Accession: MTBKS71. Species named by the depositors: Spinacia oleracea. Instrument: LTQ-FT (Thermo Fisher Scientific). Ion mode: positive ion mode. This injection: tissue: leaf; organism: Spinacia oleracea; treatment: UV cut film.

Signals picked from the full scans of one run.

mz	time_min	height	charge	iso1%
1215.403	22.36	6.9e4	1	61
519.208	22.36	3.2e4	1	29
481.316	22.38	9.3e5	1	26
445.295	22.38	3.4e5	1	27
979.273	22.38	3.1e5	1	42
463.306	22.38	2.7e5	1	27
961.628	22.38	2.5e5	1	58
681.262	22.38	9.6e4	1	30
427.285	22.38	6.0e4	1	36
943.617	22.38	5.0e4	1	67
1009.286	22.38	4.4e4	1	46
698.288	22.38	3.6e4	-	-
1119.731	22.41	3.2e4	-	-
497.312	22.51	4.4e4	1	32
949.222	22.51	3.9e4	1	50
479.301	22.51	3.3e4	1	37
949.262	22.54	7.6e5	1	41
474.629	22.54	3.4e4	-	-
841.353	22.58	3.8e4	1	50
489.635	22.70	1.9e5	2	36
996.303	22.70	5.0e4	1	50
326.430	22.70	4.1e4	-	-
979.270	22.74	3.6e6	1	36
326.434	22.74	4.5e4	3	44
847.232	22.74	3.9e4	1	50
489.647	22.74	3.4e4	2	38
1281.580	22.78	5.6e4	1	61
827.409	22.81	3.3e4	-	-
841.352	22.84	2.9e5	1	38
1105.510	22.84	4.3e4	1	57
495.114	22.91	1.4e5	1	24
803.205	22.97	1.4e5	1	37
252.087	22.97	6.6e4	1	12
609.219	22.97	3.4e4	-	-
455.192	23.00	1.2e5	1	21
490.229	23.00	4.0e4	1	28
724.282	23.00	3.2e4	-	-
457.207	23.03	9.7e4	1	20
425.093	23.12	3.4e4	-	-
833.215	23.18	5.0e5	1	40
